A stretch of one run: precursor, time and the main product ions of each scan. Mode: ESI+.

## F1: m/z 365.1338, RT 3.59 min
LARGE:
365.136
MEDIUM:
211.146 239.228 243.129 362.337 362.701
SMALL:
219.947 285.275 290.075 326.199 338.133

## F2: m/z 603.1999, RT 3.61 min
LARGE:
603.207
MEDIUM:
265.079 265.118 303.013 310.143 319.100 337.087 338.935 339.045 392.168 411.707 442.301 489.174 493.073 495.298 500.152 511.170 511.382 513.905 523.898 539.132 555.175 581.032 583.476
SMALL:
239.903 554.532

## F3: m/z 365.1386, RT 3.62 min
LARGE:
365.134
SMALL:
78.951 218.865 233.075 235.133 240.838 251.079 251.211 272.246 278.791 280.308 290.242 297.166 305.750 323.251 333.207 336.160 345.848 345.907 346.911 350.293 359.143 363.213

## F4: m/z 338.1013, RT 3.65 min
LARGE:
141.020 144.961 225.110 242.943 245.004 263.084 268.956 269.854 270.856 278.994 313.218 323.048 323.234 336.091 336.211
MEDIUM:
162.990 270.227 272.742 273.726 336.368

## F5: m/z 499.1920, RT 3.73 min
LARGE:
499.196
MEDIUM:
151.035 220.215 243.014 272.056 290.136 337.098 355.429 411.730 427.076 472.666 477.260 478.805 479.166
SMALL:
247.164 258.871 313.200 323.079 356.034 365.142 367.218 386.168 387.918 414.283 444.148 455.147 494.218 497.093

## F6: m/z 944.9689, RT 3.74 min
LARGE:
137.994 157.125 275.791 334.905 345.918 370.141 398.419 433.169 468.121 495.023 521.968 535.169 562.755 565.113 691.057 705.801 722.823 772.006 799.482 841.022 888.864 941.983
MEDIUM:
337.917 405.214 745.733 839.724 943.328

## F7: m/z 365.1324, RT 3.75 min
LARGE:
365.136
SMALL:
130.999 133.066 136.049 165.013 230.998 234.014 235.910 239.998 243.094 248.139 275.246 281.178 292.238 315.685 319.999 321.125 327.736 339.210 342.167 342.245 351.206 363.167 363.262

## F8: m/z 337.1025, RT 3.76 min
LARGE:
337.106
MEDIUM:
194.125 214.074
SMALL:
105.111 131.138 169.101 188.957 263.006 282.180 292.960 295.127 296.692 304.036 318.886

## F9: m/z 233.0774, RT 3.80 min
LARGE:
106.956 233.078
MEDIUM:
106.993 117.901 163.028 169.073 189.105 213.071 218.147 231.090

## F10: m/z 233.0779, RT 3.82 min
LARGE:
233.077
MEDIUM:
127.964 162.117 173.997 178.999 180.154 193.122 209.061 216.976 217.110 221.173 225.839 229.072 231.086

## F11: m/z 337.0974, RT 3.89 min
LARGE:
87.039 132.862 139.048 148.893 168.070 189.977 224.039 230.877 235.097 244.998 262.787 277.211 292.906 297.111 297.155 305.847 316.895 335.178
MEDIUM:
179.978 298.306 329.222 332.201

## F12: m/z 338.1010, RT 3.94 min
LARGE:
201.052 284.096 293.294 295.196 302.006 319.174 322.325 329.196 336.171
MEDIUM:
152.925 158.964 215.030 265.134 281.335 310.007 335.041 336.032 336.306

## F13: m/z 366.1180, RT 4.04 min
LARGE:
266.176 279.170 306.073 306.247 314.096 330.658 339.951 347.056 361.277 364.261
MEDIUM:
329.179 364.208

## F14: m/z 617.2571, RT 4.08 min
LARGE:
617.251
MEDIUM:
232.067 233.963 240.986 285.880 294.185 327.221 332.764 337.101 345.911 374.843 431.931 436.098 467.815 472.541 518.862 540.940 571.700 575.198 579.450 591.184 593.970 596.845 614.222 615.149 615.184 615.243 615.737

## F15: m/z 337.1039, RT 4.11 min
LARGE:
337.104
SMALL:
128.110 152.097 184.976 205.096 212.809 212.984 226.977 228.010 233.157 260.735 271.059 276.804 287.009 291.175 295.056 295.730 296.970 299.197 314.205 316.025 317.183 321.147 331.208 335.248

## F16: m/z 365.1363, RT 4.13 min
LARGE:
365.137
SMALL:
149.025 198.837 202.029 212.995 223.152 243.095 247.137 250.905 253.957 256.934 273.759 289.137 317.119 323.233 341.248 351.807 358.302 358.958 361.130 361.792 363.118

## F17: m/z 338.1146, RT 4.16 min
LARGE:
123.048 130.999 140.895 169.184 202.987 226.962 237.235 292.909 295.025 314.988 335.219
MEDIUM:
92.004 277.204

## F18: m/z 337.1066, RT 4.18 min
LARGE:
337.106
MEDIUM:
303.235
SMALL:
124.061 160.925 166.867 189.861 211.062 213.004 220.872 222.098 235.909 244.989 251.129 251.227 257.244 264.011 265.124 274.256 291.715 293.977 295.128 296.219 297.135 313.098 314.999 321.136 333.948 335.175

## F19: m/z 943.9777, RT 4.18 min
LARGE:
133.981 348.923 359.026 430.456 496.850 506.913 603.012 627.263 745.652 768.642 801.256 817.598 830.235 830.975 888.242 895.058 908.440 940.983 941.099
MEDIUM:
290.798 379.133 453.289 498.288 669.438 809.191 903.779 907.259 923.040

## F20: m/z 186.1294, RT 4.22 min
LARGE:
145.102 163.109
MEDIUM:
127.096 128.101 143.995 146.106 152.950 162.995 165.113 186.132

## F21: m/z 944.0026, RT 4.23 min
LARGE:
943.992
MEDIUM:
366.932 417.152 515.012 542.979 570.202 649.799 655.973 720.808 748.634 767.357 782.811 852.246 878.057
SMALL:
309.054 412.863 439.847 450.294 543.063 574.764 662.940 704.164 723.868 775.955 835.802 928.515

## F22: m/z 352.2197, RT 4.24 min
LARGE:
161.019 198.983 208.922 218.891 219.077 264.963 265.141 333.312 350.207
MEDIUM:
311.263

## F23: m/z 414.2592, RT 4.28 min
LARGE:
168.990 179.037 197.115 236.959 245.986 281.923 323.190 351.258
MEDIUM:
187.118 240.949 264.118 266.926 378.455 395.196

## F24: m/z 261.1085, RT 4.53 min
LARGE:
261.108
MEDIUM:
109.903 190.814 241.091 243.228 259.121 261.112
SMALL:
258.158

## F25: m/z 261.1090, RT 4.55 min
LARGE:
261.111
MEDIUM:
141.022 171.788 173.865 193.111 210.926 220.996 227.157 245.936 257.065 259.089
SMALL:
257.094

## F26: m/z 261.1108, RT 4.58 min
LARGE:
261.115
MEDIUM:
128.941 149.900 156.963 193.191 201.097 257.021 259.086

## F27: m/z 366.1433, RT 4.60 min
LARGE:
158.967 166.998 183.037 243.104 250.748 257.072 284.905 318.925 326.020 335.977 341.053
MEDIUM:
296.243 300.130 304.335 324.283 362.834

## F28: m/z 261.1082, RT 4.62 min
LARGE:
261.108
MEDIUM:
85.109 150.830 155.084 230.753
SMALL:
104.956 121.154 129.002 147.020 156.859 184.987 218.012 253.805 259.086 259.163

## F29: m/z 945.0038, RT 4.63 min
LARGE:
112.136 945.001
MEDIUM:
294.943 303.842 481.286 500.134 527.809 545.161 547.063 547.734 603.726 617.318 619.229 630.083 740.189 748.274 759.219 764.063 786.714 793.192 797.182 800.253 804.702 805.306 815.221 893.136 920.345 926.968

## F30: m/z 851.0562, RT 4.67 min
LARGE:
281.078 400.038 564.158 584.794 606.918 624.828 636.875 698.355 759.454 767.687 770.248 770.773 785.463 807.617 807.995 808.078 808.975 809.017 834.242 839.193 849.406 851.057
MEDIUM:
480.313 523.938 614.152 676.708 775.083 803.070

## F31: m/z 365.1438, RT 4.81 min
LARGE:
82.016 155.076 189.913 191.984 217.084 231.013 243.104 273.825 285.167 296.017 309.050 314.900 345.703 347.163 363.148
MEDIUM:
220.942 301.000 307.045 347.860
SMALL:
151.109

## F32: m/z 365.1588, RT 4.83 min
LARGE:
201.043 205.866 226.917 246.086 284.811 290.068 304.369 324.741 342.071 345.222 363.250
MEDIUM:
163.073 271.258 283.124 318.200 324.849 362.913
SMALL:
200.192

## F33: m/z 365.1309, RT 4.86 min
LARGE:
140.066 177.034 199.146 214.019 250.178 253.890 275.098 279.166 285.295
MEDIUM:
115.076 251.123

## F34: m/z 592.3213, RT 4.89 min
LARGE:
365.134
MEDIUM:
284.180 317.104 328.941 337.078 366.143 379.249 385.128 422.895 451.942 479.140 511.372 526.945 575.298 578.927 589.293

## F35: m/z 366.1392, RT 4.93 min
LARGE:
366.140
MEDIUM:
223.208 247.074 253.149 307.132 323.115 324.164 332.713 348.967 364.093 364.215

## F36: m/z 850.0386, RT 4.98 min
LARGE:
808.003 850.039
MEDIUM:
117.152 514.966 620.140 623.177 647.878 653.279 674.727 675.213 735.086 735.658 741.326 772.913 785.570 805.221 809.017 832.921
SMALL:
437.883

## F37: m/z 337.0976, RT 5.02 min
LARGE:
107.863 127.831 140.864 158.193 236.858 259.067 275.927 279.157 290.327 296.193 335.077 335.194
MEDIUM:
333.898 335.267

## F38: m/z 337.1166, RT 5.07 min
LARGE:
127.108 128.914 182.930 213.088 223.090 226.956 256.900 272.914 290.727 302.989
MEDIUM:
147.005 151.095 171.116 240.088 245.724 254.122 276.893 277.788 296.902 298.832 308.023 321.219 321.301

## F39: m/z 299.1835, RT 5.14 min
LARGE:
299.179
MEDIUM:
125.094 135.043 184.089 257.248 258.254 262.980 278.937 297.245

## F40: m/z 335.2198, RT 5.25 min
LARGE:
131.971 242.081 257.116 269.116 293.185 293.973 333.209
MEDIUM:
113.146 216.984 225.113 299.094 316.191 333.051
SMALL:
92.873

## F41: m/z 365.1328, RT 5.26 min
LARGE:
365.135
MEDIUM:
168.000 210.793 252.911 278.047 279.156 341.182 344.916
SMALL:
251.091 251.126 264.037 289.330 289.987 346.200

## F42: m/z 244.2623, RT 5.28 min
LARGE:
244.263
MEDIUM:
121.104 130.055 135.054 140.118 182.949 183.172 192.130 199.919 212.232 224.209 226.186 227.881 229.114

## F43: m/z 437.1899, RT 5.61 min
LARGE:
437.193
MEDIUM:
327.927 333.032 340.182 369.051 369.189 378.904 435.242 435.280

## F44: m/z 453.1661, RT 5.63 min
LARGE:
453.163
MEDIUM:
214.955 215.045 229.168 267.160 294.902 325.948 337.102 390.266 399.887 409.948 423.862
SMALL:
323.226 360.189 421.190 451.313

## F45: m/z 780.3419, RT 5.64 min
LARGE:
437.193
MEDIUM:
96.960 142.036 204.094 226.956 262.948 325.316 335.030 365.134 366.136 434.807 437.317 438.198 439.184 439.217 472.922 581.997
SMALL:
230.980 339.005 365.238 367.153 437.859 499.231 697.051 712.044 735.918 777.125 778.079

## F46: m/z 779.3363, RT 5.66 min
LARGE:
437.190
MEDIUM:
259.917 278.140 322.894 366.145 436.947 437.122 438.203 576.111 628.825 647.209 687.161
SMALL:
91.958 175.953 194.983 243.098 284.875 303.121 311.986 330.940 365.135 367.150 392.113 440.211 481.164 540.885 575.179 737.047

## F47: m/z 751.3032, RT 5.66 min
LARGE:
437.191
MEDIUM:
259.278 438.198 440.206 486.857
SMALL:
212.133 256.858 303.117 312.085 331.839 337.106 338.957 359.936 365.139 393.079 428.217 433.095 436.111 437.409 437.484 437.842 438.054 438.288 438.792 558.110 612.866 618.482 678.061

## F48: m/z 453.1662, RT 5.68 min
LARGE:
453.166
MEDIUM:
96.010 270.051 321.140 327.175 332.953 335.175 345.186 347.393 361.777 389.307
SMALL:
226.055 234.030 292.127 365.215

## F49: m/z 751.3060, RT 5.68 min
LARGE:
437.197 438.196
MEDIUM:
185.057 233.139 239.956 252.911 259.913 272.729 272.752 303.117 303.193 337.109 340.976 365.127 391.923 437.671 439.180 439.209 441.831 467.355 493.121 548.824 707.098 715.447 723.964 731.486 734.304 735.324

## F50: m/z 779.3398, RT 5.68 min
LARGE:
437.196
MEDIUM:
158.962 210.880 292.910 303.128 344.816 355.741 365.139 384.879 400.851 414.097 418.161 429.977 436.780 437.242 438.197 456.860 562.170 646.875 685.174 693.982 737.279
SMALL:
293.001 432.118 539.580 739.669

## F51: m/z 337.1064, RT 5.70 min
LARGE:
337.102
MEDIUM:
236.794 306.760 335.179 335.227 335.260
SMALL:
276.830 279.306 334.367

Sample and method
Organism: Homo sapiens
MS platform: maXis
Material: skin swab
Data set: 3D molecular analysis of skin surface -man -Woman. MS/MS Data
